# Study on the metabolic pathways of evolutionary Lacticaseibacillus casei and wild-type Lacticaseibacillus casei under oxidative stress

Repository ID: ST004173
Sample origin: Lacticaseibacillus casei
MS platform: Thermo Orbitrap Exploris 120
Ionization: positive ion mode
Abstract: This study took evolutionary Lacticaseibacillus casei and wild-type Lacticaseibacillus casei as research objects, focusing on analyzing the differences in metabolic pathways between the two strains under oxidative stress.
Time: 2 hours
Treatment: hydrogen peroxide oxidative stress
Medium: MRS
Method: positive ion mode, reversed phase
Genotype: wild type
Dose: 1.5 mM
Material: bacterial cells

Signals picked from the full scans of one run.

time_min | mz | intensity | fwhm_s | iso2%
3.21 | 243.686 | 2.5e6 | 2 | -
3.21 | 389.240 | 2.3e6 | 3 | -
3.21 | 343.180 | 2.2e6 | 2 | -
3.21 | 589.789 | 2.2e6 | 3 | -
3.21 | 453.564 | 2.2e6 | 4 | -
3.21 | 577.818 | 2.0e6 | 2 | -
3.21 | 341.692 | 1.9e6 | 2 | -
3.21 | 532.773 | 9.7e6 | 2 | -
3.21 | 657.274 | 4.6e6 | 2 | -
3.21 | 661.815 | 4.2e6 | 2 | -
3.21 | 440.251 | 3.6e6 | 2 | -
3.21 | 606.262 | 3.3e6 | 2 | -
3.21 | 823.081 | 2.4e6 | 2 | -
3.21 | 462.762 | 2.3e6 | 2 | -
3.21 | 629.328 | 2.3e6 | 4 | -
3.21 | 887.917 | 2.1e6 | 2 | -
3.21 | 260.161 | 2.1e6 | 2 | -
3.21 | 649.325 | 2.0e6 | 2 | -
3.22 | 440.215 | 5.8e6 | 2 | -
3.22 | 472.241 | 5.1e6 | 2 | -
3.22 | 631.792 | 3.6e6 | 3 | -
3.22 | 573.284 | 2.8e6 | 3 | -
3.22 | 334.479 | 2.6e6 | 4 | -
3.22 | 843.743 | 2.3e6 | 2 | -
3.22 | 788.379 | 2.3e6 | 3 | -
3.22 | 523.754 | 2.2e6 | 3 | -
3.22 | 843.076 | 2.0e6 | 2 | -
3.22 | 231.170 | 1.3e7 | 2 | -
3.22 | 281.113 | 1.2e7 | 2 | -
3.22 | 610.324 | 1.1e7 | 3 | -
3.22 | 252.678 | 7.8e6 | 2 | -
3.22 | 271.526 | 7.7e6 | 2 | -
3.22 | 336.568 | 5.5e6 | 2 | -
3.22 | 399.261 | 5.1e6 | 2 | -
3.22 | 720.835 | 4.8e6 | 2 | -
3.22 | 662.842 | 4.6e6 | 2 | -
3.22 | 276.134 | 4.6e6 | 2 | -
3.22 | 374.229 | 4.5e6 | 2 | -
3.22 | 252.929 | 4.3e6 | 2 | -
3.22 | 454.266 | 2.7e6 | 2 | -
3.22 | 485.272 | 2.6e6 | 3 | -
3.22 | 590.313 | 2.5e6 | 2 | -
3.22 | 406.785 | 2.4e6 | 2 | -
3.22 | 785.045 | 2.1e6 | 2 | -
3.22 | 479.251 | 2.0e6 | 2 | -
3.23 | 458.261 | 1.1e7 | 2 | -
3.23 | 345.214 | 5.7e6 | 2 | -
3.23 | 328.174 | 5.5e6 | 3 | -
3.23 | 272.179 | 4.6e6 | 2 | -
3.23 | 203.139 | 4.6e6 | 2 | -
3.23 | 429.271 | 3.3e6 | 3 | -
3.23 | 302.208 | 3.2e6 | 3 | -
3.23 | 583.279 | 2.8e6 | 2 | -
3.23 | 146.060 | 2.6e6 | 2 | -
3.23 | 334.730 | 2.5e6 | 4 | -
3.23 | 588.290 | 2.3e6 | 4 | -
3.23 | 496.747 | 2.3e6 | 2 | -
3.23 | 476.235 | 2.2e6 | 2 | -
3.23 | 293.191 | 9.6e6 | 2 | -
3.23 | 552.264 | 5.4e6 | 2 | -
3.23 | 483.736 | 4.3e6 | 3 | -
3.23 | 316.223 | 3.1e6 | 2 | -
3.23 | 267.785 | 2.6e6 | 4 | -
3.23 | 598.289 | 2.3e6 | 3 | -
3.23 | 365.919 | 2.2e6 | 3 | -
3.23 | 267.985 | 2.1e6 | 3 | -
3.23 | 233.150 | 1.9e6 | 2 | -
3.24 | 308.687 | 9.0e6 | 4 | -
3.24 | 235.108 | 5.1e6 | 2 | -
3.24 | 456.246 | 3.4e6 | 5 | -
3.24 | 274.691 | 3.4e6 | 4 | -
3.24 | 859.406 | 3.3e6 | 3 | -
3.24 | 340.193 | 3.0e6 | 2 | -
3.24 | 484.228 | 1.9e6 | 4 | -
3.24 | 268.657 | 1.9e6 | 2 | -
3.24 | 511.288 | 1.4e7 | 2 | -
3.24 | 371.229 | 1.2e7 | 2 | -
3.24 | 443.712 | 1.1e7 | 3 | -
3.24 | 635.304 | 4.1e6 | 2 | -
3.24 | 337.198 | 3.0e6 | 3 | -
3.24 | 886.416 | 2.9e6 | 3 | -
3.24 | 610.240 | 2.6e6 | 2 | -
3.24 | 478.720 | 2.5e6 | 2 | -
3.24 | 274.942 | 2.3e6 | 4 | -
3.24 | 780.357 | 1.9e6 | 2 | -
3.25 | 171.113 | 1.1e7 | 2 | -
3.25 | 571.309 | 9.2e6 | 2 | -
3.25 | 310.150 | 4.6e6 | 4 | -
3.25 | 513.789 | 3.3e6 | 2 | -
3.25 | 286.159 | 2.7e6 | 2 | -
3.25 | 555.315 | 2.5e6 | 2 | -
3.25 | 449.759 | 2.3e6 | 3 | -
3.25 | 849.378 | 2.1e6 | 2 | -
3.25 | 561.799 | 6.3e6 | 2 | -
3.25 | 290.189 | 5.4e6 | 3 | -
3.25 | 543.281 | 4.8e6 | 2 | -
3.25 | 811.894 | 4.5e6 | 2 | -
3.25 | 591.302 | 4.2e6 | 2 | -
3.25 | 322.176 | 4.0e6 | 2 | -
3.25 | 424.693 | 4.0e6 | 3 | -
3.25 | 535.767 | 2.9e6 | 3 | -
3.25 | 681.358 | 2.8e6 | 2 | -
3.25 | 344.228 | 2.4e6 | 2 | -
3.25 | 235.671 | 2.1e6 | 2 | -
3.25 | 407.193 | 2.1e6 | 3 | -
3.25 | 712.836 | 2.1e6 | 3 | -
3.25 | 332.659 | 1.9e6 | 3 | -
3.25 | 286.176 | 1.4e7 | 5 | -
3.25 | 305.157 | 8.8e6 | 2 | -
3.25 | 848.750 | 4.5e6 | 3 | -
3.25 | 316.187 | 4.1e6 | 4 | -
3.25 | 470.225 | 3.9e6 | 2 | -
3.25 | 292.139 | 3.7e6 | 4 | -
3.25 | 346.234 | 3.4e6 | 2 | -
3.25 | 636.304 | 2.6e6 | 3 | -
3.25 | 407.701 | 2.1e6 | 2 | -
3.25 | 261.649 | 1.9e6 | 6 | -
3.26 | 316.212 | 8.5e6 | 2 | -
3.26 | 387.224 | 4.5e6 | 5 | -
3.26 | 352.151 | 3.9e6 | 2 | -
3.26 | 814.396 | 3.0e6 | 2 | -
3.26 | 315.204 | 2.4e6 | 2 | -
3.26 | 851.409 | 2.3e6 | 3 | -
3.26 | 525.304 | 2.3e6 | 1 | -
3.26 | 271.178 | 2.2e6 | 2 | -
3.26 | 382.161 | 2.2e6 | 3 | -
3.26 | 883.760 | 2.2e6 | 3 | -
3.26 | 776.049 | 2.1e6 | 3 | -
3.26 | 943.451 | 2.1e6 | 2 | -
3.26 | 750.361 | 2.0e6 | 3 | -
3.26 | 409.172 | 2.0e6 | 3 | -
3.26 | 364.719 | 2.0e6 | 2 | -
3.26 | 846.881 | 1.0e7 | 3 | -
3.26 | 330.166 | 8.2e6 | 2 | -
3.26 | 360.223 | 8.1e6 | 3 | -
3.26 | 774.363 | 7.5e6 | 2 | -
3.26 | 468.744 | 6.8e6 | 2 | -
3.26 | 642.310 | 6.5e6 | 2 | -
3.26 | 721.695 | 4.3e6 | 3 | -
3.26 | 388.254 | 4.1e6 | 3 | -
3.26 | 294.145 | 3.9e6 | 2 | -
3.26 | 295.165 | 3.6e6 | 2 | -
3.26 | 665.315 | 3.5e6 | 2 | -
3.26 | 775.714 | 3.1e6 | 3 | -
3.26 | 197.129 | 2.7e6 | 2 | -
3.26 | 808.418 | 2.5e6 | 2 | -
3.26 | 835.076 | 2.4e6 | 2 | -
3.26 | 672.813 | 2.4e6 | 2 | -
3.26 | 333.160 | 2.2e6 | 2 | -
3.26 | 373.281 | 2.2e6 | 4 | -
3.26 | 592.784 | 2.1e6 | 4 | -
3.26 | 787.875 | 2.1e6 | 2 | -
3.26 | 682.322 | 2.0e6 | 4 | -
3.27 | 114.091 | 4.3e6 | 2 | -
3.27 | 321.659 | 2.9e6 | 2 | -
3.27 | 415.219 | 2.8e6 | 2 | -
3.27 | 322.666 | 2.2e6 | 3 | -
3.27 | 659.289 | 1.9e6 | 2 | -
3.27 | 261.123 | 8.9e6 | 2 | -
3.27 | 598.320 | 6.4e6 | 2 | -
3.27 | 669.005 | 5.6e6 | 3 | -
3.27 | 770.049 | 5.4e6 | 3 | -
3.27 | 433.741 | 3.4e6 | 2 | -
3.27 | 417.235 | 2.8e6 | 6 | -
3.27 | 778.719 | 2.1e6 | 3 | -
3.27 | 304.865 | 2.0e6 | 7 | -
3.27 | 934.433 | 1.9e6 | 3 | -
3.28 | 500.241 | 7.6e6 | 2 | -
3.28 | 229.118 | 7.4e6 | 2 | -
3.28 | 825.080 | 7.3e6 | 3 | -
3.28 | 289.646 | 5.2e6 | 2 | -
3.28 | 418.219 | 4.0e6 | 3 | -
3.28 | 722.030 | 4.0e6 | 3 | -
3.28 | 842.901 | 3.5e6 | 2 | -
3.28 | 568.310 | 2.7e6 | 2 | -
3.28 | 504.244 | 2.5e6 | 1 | -
3.28 | 722.363 | 2.5e6 | 3 | -
3.28 | 342.213 | 2.5e6 | 3 | -
3.28 | 782.866 | 2.3e6 | 3 | -
3.28 | 211.108 | 2.2e6 | 2 | -
3.28 | 525.290 | 2.1e6 | 1 | -
3.28 | 417.194 | 2.0e6 | 2 | -
3.28 | 300.192 | 8.2e6 | 4 | -
3.28 | 602.646 | 6.1e6 | 2 | -
3.28 | 385.730 | 5.3e6 | 2 | -
3.28 | 825.416 | 3.9e6 | 3 | -
3.28 | 338.135 | 3.3e6 | 3 | -
3.28 | 637.323 | 3.3e6 | 2 | -
3.28 | 399.236 | 3.1e6 | 2 | -
3.28 | 204.123 | 3.0e6 | 2 | -
3.28 | 602.980 | 3.0e6 | 2 | -
3.28 | 389.709 | 2.9e6 | 2 | -
3.28 | 756.877 | 2.7e6 | 4 | -
3.28 | 314.181 | 2.5e6 | 2 | -
3.28 | 353.164 | 2.3e6 | 2 | -
3.28 | 769.718 | 2.3e6 | 3 | -
3.28 | 338.159 | 2.3e6 | 1 | -
3.28 | 515.283 | 2.1e6 | 4 | -
3.28 | 843.753 | 2.0e6 | 2 | -
3.28 | 716.362 | 1.9e6 | 5 | -
3.29 | 824.412 | 1.0e7 | 3 | -
3.29 | 474.256 | 9.0e6 | 2 | -
3.29 | 673.353 | 8.4e6 | 2 | -
3.29 | 778.413 | 5.8e6 | 2 | -
3.29 | 874.454 | 5.5e6 | 3 | -
3.29 | 623.789 | 5.0e6 | 3 | -
3.29 | 835.435 | 3.6e6 | 3 | -
3.29 | 227.139 | 2.9e6 | 2 | -
3.29 | 472.276 | 2.7e6 | 3 | -
3.29 | 667.840 | 2.2e6 | 2 | -
3.29 | 366.209 | 1.3e7 | 2 | -
3.29 | 639.328 | 1.3e7 | 2 | -
3.29 | 879.459 | 8.3e6 | 2 | 14
3.29 | 265.155 | 4.3e6 | 2 | -
3.29 | 553.302 | 2.8e6 | 1 | -
3.29 | 596.341 | 2.5e6 | 2 | -
3.29 | 368.703 | 2.2e6 | 2 | -
3.30 | 440.233 | 1.2e7 | 2 | -
3.30 | 316.223 | 9.3e6 | 2 | -
3.30 | 551.781 | 8.2e6 | 3 | -
3.30 | 345.214 | 7.6e6 | 3 | -
3.30 | 332.218 | 4.7e6 | 2 | -
3.30 | 191.626 | 2.5e6 | 4 | -
3.30 | 514.257 | 2.4e6 | 2 | -
3.30 | 470.298 | 2.1e6 | 2 | -
3.30 | 325.716 | 1.9e6 | 3 | -
3.30 | 553.804 | 9.3e6 | 2 | -
3.30 | 669.357 | 7.7e6 | 2 | -
3.30 | 496.265 | 7.4e6 | 3 | -
3.30 | 440.251 | 3.9e6 | 3 | -
3.30 | 453.162 | 3.6e6 | 4 | -
3.30 | 624.337 | 3.1e6 | 2 | -
3.30 | 475.239 | 2.2e6 | 2 | -
3.30 | 854.877 | 2.1e6 | 3 | -
3.30 | 653.861 | 1.9e6 | 2 | -
3.31 | 586.320 | 1.3e7 | 2 | -
3.31 | 803.909 | 6.1e6 | 2 | -
3.31 | 306.671 | 5.7e6 | 2 | -
3.31 | 384.223 | 5.3e6 | 3 | -
3.31 | 630.328 | 4.7e6 | 3 | -
3.31 | 685.386 | 3.8e6 | 3 | -
3.31 | 740.396 | 3.8e6 | 2 | -
3.31 | 549.800 | 3.6e6 | 2 | -
3.31 | 292.692 | 3.4e6 | 2 | -
3.31 | 669.322 | 2.9e6 | 2 | -
3.31 | 352.187 | 2.9e6 | 2 | -
3.31 | 499.259 | 2.5e6 | 3 | -
3.31 | 401.240 | 2.4e6 | 6 | -
3.31 | 743.357 | 2.4e6 | 2 | -
3.31 | 389.179 | 2.3e6 | 2 | -
3.31 | 564.298 | 2.2e6 | 3 | -
3.31 | 452.213 | 2.0e6 | 2 | -
3.31 | 442.266 | 1.4e7 | 3 | -
3.31 | 367.197 | 6.7e6 | 2 | -
3.31 | 412.253 | 5.2e6 | 2 | -
3.31 | 450.245 | 3.5e6 | 4 | -
3.31 | 610.326 | 2.4e6 | 3 | -
3.31 | 724.315 | 2.2e6 | 2 | -
3.31 | 432.733 | 1.2e7 | 2 | -
3.31 | 295.129 | 1.1e7 | 2 | -
3.31 | 838.883 | 6.4e6 | 2 | -
3.31 | 864.459 | 5.7e6 | 2 | -
3.31 | 383.193 | 2.9e6 | 3 | -
3.31 | 161.107 | 2.8e6 | 2 | -
3.31 | 427.220 | 2.4e6 | 2 | -
3.31 | 330.213 | 2.3e6 | 2 | -
3.32 | 553.285 | 7.5e6 | 2 | -
3.32 | 449.240 | 4.8e6 | 2 | -
3.32 | 588.804 | 4.4e6 | 2 | -
3.32 | 144.081 | 3.8e6 | 2 | -
3.32 | 719.850 | 3.6e6 | 2 | -
3.32 | 454.266 | 2.9e6 | 2 | -
3.32 | 383.229 | 2.8e6 | 2 | -
3.32 | 652.834 | 2.3e6 | 2 | -
3.32 | 585.289 | 1.5e7 | 2 | 7
3.32 | 626.352 | 6.3e6 | 2 | -
3.32 | 293.148 | 4.4e6 | 2 | -
3.32 | 298.223 | 2.8e6 | 2 | -
3.32 | 553.780 | 2.5e6 | 3 | -
3.32 | 391.198 | 2.4e6 | 4 | -
3.32 | 742.375 | 2.1e6 | 2 | -
3.32 | 300.156 | 1.9e6 | 2 | -
3.33 | 253.165 | 4.4e6 | 2 | -
3.33 | 235.108 | 3.3e6 | 2 | -
3.33 | 812.416 | 2.2e6 | 2 | -
3.33 | 245.186 | 1.3e7 | 2 | -
3.33 | 342.190 | 9.1e6 | 2 | -
3.33 | 394.711 | 6.9e6 | 2 | -
3.33 | 548.749 | 6.6e6 | 2 | -
3.33 | 326.208 | 6.3e6 | 3 | -
3.33 | 326.171 | 3.3e6 | 3 | -
3.33 | 584.284 | 3.0e6 | 3 | -
3.33 | 779.860 | 2.3e6 | 3 | -
3.34 | 682.371 | 9.3e6 | 2 | -
3.34 | 404.249 | 8.8e6 | 3 | -
3.34 | 785.879 | 6.3e6 | 2 | -
3.34 | 201.147 | 5.0e6 | 5 | -
3.34 | 237.123 | 3.3e6 | 2 | -
3.34 | 432.280 | 2.8e6 | 3 | -
3.34 | 614.315 | 2.2e6 | 3 | -
3.34 | 287.161 | 2.1e6 | 3 | -
3.34 | 741.382 | 2.1e6 | 2 | -
3.34 | 293.166 | 1.9e6 | 2 | -
3.34 | 319.206 | 1.9e6 | 5 | -
3.34 | 529.299 | 1.2e7 | 2 | -
3.34 | 262.119 | 1.2e7 | 2 | -
3.34 | 857.090 | 9.2e6 | 2 | -
3.34 | 580.273 | 5.7e6 | 2 | -
3.34 | 284.186 | 4.5e6 | 2 | -
3.34 | 425.775 | 3.0e6 | 2 | -
3.34 | 650.283 | 2.9e6 | 2 | -
3.34 | 736.856 | 2.4e6 | 2 | -
3.34 | 451.219 | 2.1e6 | 6 | -
3.35 | 781.919 | 1.3e7 | 2 | -
3.35 | 300.199 | 1.2e7 | 2 | -
3.35 | 349.184 | 8.3e6 | 2 | -
3.35 | 295.166 | 4.0e6 | 2 | -
3.35 | 292.443 | 3.5e6 | 3 | -
3.35 | 541.299 | 2.9e6 | 2 | -
3.35 | 672.826 | 2.8e6 | 3 | -
3.35 | 388.254 | 2.8e6 | 3 | -
3.35 | 823.739 | 2.8e6 | 3 | -
3.35 | 846.880 | 2.0e6 | 3 | -
3.35 | 746.355 | 1.3e7 | 2 | 17
3.35 | 511.288 | 7.5e6 | 2 | -
3.35 | 292.192 | 5.1e6 | 3 | -
3.35 | 373.681 | 5.1e6 | 2 | -
3.35 | 389.254 | 3.2e6 | 4 | -
3.35 | 753.409 | 3.0e6 | 2 | -
3.35 | 436.230 | 2.6e6 | 3 | -
3.35 | 597.811 | 2.5e6 | 2 | -
3.35 | 921.934 | 2.1e6 | 3 | -
3.35 | 335.698 | 2.0e6 | 2 | -
3.35 | 478.929 | 2.0e6 | 3 | -
3.35 | 871.455 | 2.0e6 | 2 | -
3.36 | 739.850 | 1.2e7 | 2 | -
3.36 | 553.335 | 4.4e6 | 2 | -
3.36 | 204.136 | 3.6e6 | 7 | -
3.36 | 435.225 | 3.5e6 | 3 | -
3.36 | 277.171 | 3.5e6 | 2 | -
3.36 | 771.863 | 3.3e6 | 3 | -
3.36 | 608.341 | 3.2e6 | 2 | -
3.36 | 276.134 | 2.4e6 | 2 | -
3.36 | 728.858 | 2.2e6 | 3 | -
3.36 | 900.446 | 2.0e6 | 2 | -
3.36 | 417.194 | 2.0e6 | 2 | -
3.36 | 634.284 | 6.6e6 | 2 | -
3.36 | 525.304 | 6.1e6 | 2 | -
3.36 | 559.309 | 2.3e6 | 2 | -
3.36 | 392.185 | 1.9e6 | 3 | -
3.37 | 640.811 | 7.1e6 | 2 | -
3.37 | 441.788 | 5.0e6 | 2 | -
3.37 | 836.938 | 4.3e6 | 3 | -
3.37 | 577.635 | 2.3e6 | 2 | -
3.37 | 445.193 | 2.3e6 | 3 | -
3.37 | 490.756 | 2.3e6 | 2 | -
3.37 | 318.203 | 1.3e7 | 6 | -
3.37 | 525.268 | 1.2e7 | 2 | -
3.37 | 557.330 | 8.8e6 | 2 | -
3.37 | 278.161 | 4.4e6 | 2 | -
3.38 | 474.227 | 7.5e6 | 2 | -
3.38 | 947.448 | 5.7e6 | 2 | 24
3.38 | 403.255 | 5.0e6 | 2 | -
3.38 | 493.233 | 4.8e6 | 2 | -
3.38 | 488.271 | 4.4e6 | 4 | -
3.38 | 600.336 | 4.1e6 | 3 | -
3.38 | 752.893 | 3.0e6 | 2 | -
3.38 | 913.934 | 2.8e6 | 3 | -
3.38 | 723.405 | 2.7e6 | 2 | -
3.38 | 500.309 | 2.5e6 | 2 | -
3.38 | 874.933 | 1.9e6 | 2 | -
3.38 | 580.765 | 7.2e6 | 2 | -
3.38 | 524.776 | 6.0e6 | 2 | -
3.38 | 807.437 | 4.9e6 | 2 | -
3.38 | 560.293 | 3.3e6 | 2 | -
3.38 | 358.207 | 3.0e6 | 2 | -
3.38 | 320.189 | 2.7e6 | 2 | -
3.38 | 551.762 | 2.4e6 | 3 | -
3.38 | 454.266 | 2.2e6 | 2 | -
3.38 | 555.246 | 9.4e6 | 4 | -
3.38 | 404.222 | 6.0e6 | 2 | -
3.38 | 280.186 | 5.7e6 | 2 | -
3.38 | 541.262 | 4.1e6 | 2 | -
3.38 | 639.372 | 2.6e6 | 2 | -
3.38 | 386.696 | 2.3e6 | 3 | -
3.38 | 680.312 | 2.2e6 | 3 | -
3.38 | 773.367 | 2.2e6 | 2 | -
3.39 | 411.223 | 1.4e7 | 2 | 4
3.39 | 229.155 | 1.1e7 | 2 | -
3.39 | 433.205 | 6.8e6 | 2 | -
3.39 | 780.426 | 5.9e6 | 2 | -
3.39 | 735.331 | 4.1e6 | 3 | -
3.39 | 879.938 | 3.2e6 | 2 | -
3.39 | 728.395 | 3.1e6 | 2 | -
3.39 | 547.252 | 2.9e6 | 2 | -
3.39 | 577.300 | 2.7e6 | 4 | -
3.39 | 372.177 | 2.7e6 | 2 | -
3.39 | 334.176 | 2.6e6 | 7 | -
3.39 | 775.368 | 1.0e7 | 3 | -
3.39 | 346.197 | 7.8e6 | 6 | -
